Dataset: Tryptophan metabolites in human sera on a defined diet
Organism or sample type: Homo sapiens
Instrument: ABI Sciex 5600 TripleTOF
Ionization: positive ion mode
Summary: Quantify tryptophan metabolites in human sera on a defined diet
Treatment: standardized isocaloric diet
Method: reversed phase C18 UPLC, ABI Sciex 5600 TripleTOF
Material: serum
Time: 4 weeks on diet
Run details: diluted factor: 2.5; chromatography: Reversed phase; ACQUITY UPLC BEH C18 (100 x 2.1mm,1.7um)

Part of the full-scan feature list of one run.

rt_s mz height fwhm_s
702 56.053 5.8e2 14
702 135.129 2.8e2 14
702 312.287 2.5e2 12
704 273.200 3.2e2 11
704 97.962 3.1e2 12
704 239.114 3.0e2 51
704 118.132 2.6e2 14
704 367.264 2.3e2 18
704 337.203 2.1e2 21
704 434.336 1.9e2 25
704 141.971 1.8e2 14
704 155.121 1.7e2 9
704 117.969 1.2e2 16
704 123.090 1.2e2 18
704 151.126 1.1e2 18
706 410.279 8.0e2 9
706 329.234 5.5e2 16
706 252.223 3.5e2 14
706 475.346 2.8e2 11
706 399.234 1.5e2 14
706 378.290 1.2e2 21
708 194.136 6.1e2 11
708 217.127 5.8e2 14
708 371.357 5.7e2 11
708 295.184 5.4e2 9
708 213.169 4.6e2 9
708 447.306 2.5e2 21
711 417.385 4.2e2 14
711 409.232 1.4e2 18
711 301.180 1.4e2 21
713 253.207 5.8e2 11
713 139.124 3.2e2 9
713 455.323 2.1e2 11
713 422.321 1.5e2 23
713 349.226 1.5e2 23
713 439.286 1.1e2 23
713 123.128 8.8e1 21
715 432.362 4.4e2 12
715 330.241 3.1e2 9
715 466.351 1.9e2 34
715 448.360 1.9e2 16
715 453.264 1.8e2 30
715 368.254 1.6e2 14
715 210.131 8.9e1 14
718 251.153 8.0e2 16
718 242.237 7.2e2 7
718 348.256 4.4e2 44
718 371.144 1.6e2 83
718 396.259 1.4e2 18
718 268.217 1.4e2 16
718 323.185 1.0e2 25
720 262.207 7.9e2 12
720 240.221 4.9e2 16
720 341.134 3.4e2 23
720 295.279 2.8e2 25
720 370.299 2.6e2 18
720 351.216 1.9e2 34
720 477.345 1.9e2 11
720 397.311 1.6e2 14
720 409.268 1.6e2 23
720 347.225 9.6e1 16
722 278.280 7.8e2 14
722 478.354 4.1e2 21
722 450.324 2.1e2 14
722 384.283 2.1e2 16
722 367.251 1.4e2 16
722 326.272 1.4e2 28
722 239.263 1.3e2 67
722 195.932 1.2e2 9
722 179.161 1.1e2 18
725 433.297 5.8e2 16
725 337.239 3.1e2 21
725 126.973 2.5e2 39
725 121.111 1.7e2 57
725 235.156 1.0e2 14
725 187.077 9.4e1 9
725 266.205 8.5e1 14
725 165.106 8.1e1 16
727 315.171 2.4e2 25
727 329.203 2.2e2 14
727 140.081 1.5e2 30
727 93.077 1.0e2 11
729 261.176 7.2e2 16
729 279.187 6.9e2 9
729 275.217 5.7e2 14
729 239.190 5.4e2 9
729 325.199 4.3e2 28
729 108.090 3.0e2 16
729 61.043 2.6e2 18
729 260.197 2.2e2 11
729 89.946 1.7e2 14
729 84.003 1.4e2 129
729 237.135 1.2e2 28
729 195.121 1.1e2 14
729 241.133 1.1e2 28
729 97.962 8.2e1 16
731 394.341 7.2e2 18
731 398.360 7.0e2 14
731 325.237 5.7e2 18
731 313.295 5.6e2 11
731 98.969 5.2e2 16
731 124.975 5.1e2 16
731 305.197 4.1e2 23
731 220.202 3.8e2 9
731 117.945 3.8e2 16
731 279.124 3.5e2 30
731 115.973 3.3e2 18
731 100.965 3.1e2 16
731 336.169 2.8e2 21
731 130.062 2.7e2 21
731 139.125 2.6e2 14
731 136.074 2.3e2 16
731 199.115 1.7e2 11
734 350.293 7.7e2 16
734 323.220 6.5e2 23
734 177.072 4.8e2 7
734 283.222 4.3e2 18
734 251.191 4.0e2 11
734 249.177 2.0e2 23
734 269.167 7.8e1 21
736 333.263 2.1e2 23
736 291.189 1.9e2 14
736 327.115 1.2e2 41
738 491.377 5.2e2 18
738 335.164 5.2e2 78
738 395.373 5.0e2 11
738 425.359 4.1e2 14
738 383.250 4.1e2 21
738 381.329 3.4e2 16
738 486.422 2.5e2 18
738 297.295 2.5e2 21
738 301.235 1.7e2 14
738 307.186 1.6e2 39
738 244.218 1.2e2 25
738 363.222 1.0e2 32
741 395.215 2.8e2 11
741 330.240 2.7e2 7
743 294.240 7.4e2 16
743 484.354 4.3e2 14
743 442.390 2.9e2 18
743 365.237 2.8e2 46
743 367.256 2.1e2 23
743 364.254 1.7e2 14
743 311.182 1.3e2 21
743 223.155 1.3e2 21
743 212.186 9.6e1 21
745 253.169 7.0e2 16
745 277.247 4.8e2 32
745 255.239 4.1e2 16
745 426.368 3.7e2 16
745 213.171 3.6e2 11
745 272.289 3.5e2 7
745 171.118 3.3e2 9
745 215.149 3.0e2 11
745 235.194 3.0e2 78
745 381.235 2.1e2 14
745 415.314 2.0e2 23
745 179.124 1.8e2 51
745 290.243 9.3e1 23
748 329.270 8.2e2 9
748 401.298 4.6e2 14
748 277.172 4.2e2 11
748 464.337 3.8e2 18
748 445.332 3.8e2 9
748 414.320 2.9e2 16
748 412.827 2.5e2 18
748 373.264 1.9e2 16
748 219.161 1.9e2 14
748 311.273 1.7e2 16
748 169.139 1.7e2 21
748 143.972 1.4e2 39
748 309.204 1.4e2 25
748 188.074 1.2e2 16
748 401.265 1.1e2 23
748 163.129 1.0e2 34
750 225.209 4.5e2 14
750 207.196 3.7e2 11
750 489.363 3.4e2 9
750 189.183 2.3e2 11
750 201.184 1.6e2 14
750 315.210 1.5e2 23
750 207.158 1.4e2 18
750 270.280 1.3e2 16
750 291.228 1.3e2 14
752 276.223 8.1e2 25
752 347.221 7.8e2 14
752 251.264 2.6e2 28
752 492.375 2.2e2 18
754 281.204 8.3e2 9
754 435.371 8.1e2 12
754 368.282 5.5e2 25
754 483.351 4.1e2 11
754 276.263 3.5e2 23
754 269.277 3.4e2 41
754 236.226 3.2e2 21
754 383.341 2.9e2 32
754 395.251 2.8e2 28
754 373.232 2.8e2 25
754 237.210 2.3e2 14
754 267.224 2.2e2 12
754 372.227 2.1e2 16
754 205.180 1.6e2 9
757 446.378 5.2e2 16
757 328.286 4.2e2 30
757 381.354 3.8e2 14
757 223.192 3.4e2 28
757 349.234 2.9e2 51
757 193.142 2.3e2 28
757 341.275 1.7e2 28
757 463.387 1.4e2 16
757 476.338 1.2e2 25
759 277.210 4.2e2 16
759 209.176 2.8e2 12
759 295.225 1.4e2 23
761 343.324 7.1e2 60
761 319.225 5.6e2 18
761 478.347 4.1e2 23
761 333.206 2.7e2 18
761 371.360 1.9e2 32
761 69.998 1.8e2 87
761 301.180 1.6e2 14
761 270.311 1.2e2 21
764 199.116 2.2e2 18
766 364.325 7.2e2 25
766 451.283 3.0e2 18
766 351.326 3.0e2 28
766 199.189 2.5e2 32
766 179.161 2.2e2 21
766 315.253 2.1e2 28
766 410.808 1.9e2 18
766 251.192 1.8e2 18
766 157.100 1.6e2 16
768 361.315 4.7e2 18
768 351.273 3.1e2 25
768 293.206 2.4e2 53
768 394.305 1.8e2 34
768 306.314 1.4e2 21
771 449.396 6.3e2 11
771 439.376 4.2e2 14
771 354.300 3.0e2 14
771 345.186 2.7e2 9
771 55.011 2.7e2 64
771 69.049 2.4e2 85
771 300.180 1.8e2 57
771 220.204 1.3e2 41
773 344.284 8.1e2 25
773 279.264 7.3e2 28
773 357.845 6.5e2 62
773 184.092 5.8e2 9
773 108.090 4.0e2 25
773 456.406 3.9e2 18
773 483.410 3.4e2 12
773 409.269 3.1e2 7
773 396.289 2.8e2 23
773 173.095 2.6e2 122
773 263.191 2.5e2 21
773 118.096 2.4e2 37
773 351.218 2.3e2 25
773 241.278 2.0e2 39
773 283.208 1.8e2 14
773 213.133 1.5e2 16
773 97.960 1.4e2 18
773 397.883 1.3e2 18
773 153.106 1.1e2 21
775 366.267 8.2e2 30
775 124.097 5.6e2 25
775 353.283 3.4e2 30
775 215.204 2.4e2 16
775 213.169 2.1e2 25
775 343.827 2.0e2 64
775 385.799 1.5e2 18
775 147.130 1.4e2 55
775 90.514 1.1e2 30
777 183.157 2.8e2 14
777 149.147 2.8e2 16
777 123.110 2.3e2 23
780 195.158 7.6e2 11
780 209.211 4.5e2 21
780 163.127 4.2e2 7
780 200.185 2.6e2 18
780 111.126 1.6e2 28
780 355.334 1.6e2 30
780 404.835 1.4e2 53
780 170.135 1.0e2 30
782 295.223 7.4e2 18
782 239.226 5.6e2 7
782 445.419 5.3e2 48
782 221.212 5.2e2 14
782 227.188 4.8e2 7
782 361.236 3.5e2 18
782 343.291 2.8e2 16
782 177.144 2.7e2 23
782 203.200 2.4e2 18
782 293.244 2.1e2 23
782 285.164 1.5e2 16
784 307.260 2.2e2 21
784 186.168 2.1e2 28
784 369.227 1.9e2 28
787 290.241 7.6e2 11
787 291.189 5.5e2 14
787 485.368 5.5e2 14
787 358.345 2.8e2 16
787 429.361 2.6e2 16
787 269.204 2.3e2 39
787 467.360 2.2e2 21
787 368.227 2.0e2 53
787 436.395 2.0e2 9
787 365.272 1.9e2 25
787 359.335 1.8e2 14
787 355.150 1.6e2 21
787 321.242 1.6e2 16
787 207.195 1.6e2 34
787 381.355 1.4e2 25
787 311.161 1.3e2 9
789 411.819 6.2e2 44
789 227.224 4.3e2 11
789 347.199 3.9e2 14
789 135.129 3.9e2 23
789 447.829 3.7e2 16
789 444.850 3.5e2 14
789 171.155 3.3e2 11
789 466.866 3.3e2 11
789 436.333 3.3e2 16
789 397.380 3.2e2 41
789 425.813 3.2e2 12
789 335.261 3.1e2 16
789 356.333 3.0e2 18
789 384.370 2.8e2 71
789 313.236 2.2e2 9
789 165.107 1.6e2 78
789 294.240 1.5e2 21
789 325.276 1.5e2 14
789 378.371 1.4e2 18
789 81.076 1.0e2 32
791 439.318 7.9e2 9
791 237.172 4.8e2 14
791 423.284 3.5e2 25
791 317.209 3.2e2 14
791 449.414 2.6e2 14
791 435.251 2.5e2 18
791 191.198 1.6e2 23
791 311.182 1.2e2 32
794 359.265 6.9e2 9
794 322.309 5.6e2 14
794 307.222 5.1e2 14
794 412.827 5.1e2 48
794 478.384 4.6e2 37
794 199.189 4.4e2 7
794 219.197 4.4e2 28
794 441.351 3.9e2 18
794 213.170 3.7e2 9
794 277.208 3.4e2 18
794 305.191 3.3e2 21
794 325.236 3.0e2 25
794 309.240 2.9e2 34
794 255.224 2.9e2 25
794 403.798 2.8e2 16
794 337.205 2.7e2 62
794 409.803 2.6e2 39
794 265.207 2.4e2 25
794 473.413 2.3e2 23
794 371.363 2.3e2 32
794 339.212 2.3e2 11
794 398.809 2.1e2 41
794 331.226 2.0e2 32
794 363.221 1.6e2 23
794 315.209 1.3e2 14
794 215.148 1.3e2 14
794 193.142 1.2e2 25
796 414.319 7.9e2 34
796 355.303 7.3e2 9
796 310.270 5.7e2 16
796 409.387 5.7e2 7
796 477.418 3.8e2 16
796 254.240 3.7e2 23
796 368.285 2.8e2 18
796 333.246 2.8e2 44
796 337.242 2.4e2 18
796 249.234 2.0e2 12
796 409.267 1.8e2 16
796 343.226 1.5e2 16
798 239.189 7.3e2 9
798 125.107 3.7e2 14
798 149.073 3.2e2 18
798 323.254 1.8e2 23
798 420.806 1.4e2 30
800 243.236 4.8e2 28
800 272.252 3.8e2 18
800 237.210 2.3e2 39
800 275.227 1.4e2 16
800 297.277 1.4e2 18
800 236.226 1.1e2 9
800 201.184 9.8e1 11
803 296.328 7.8e2 16
803 453.395 6.8e2 9
803 53.016 3.8e2 97
803 393.339 2.9e2 62
803 251.226 2.3e2 39
803 150.142 2.1e2 90
803 403.828 1.5e2 57
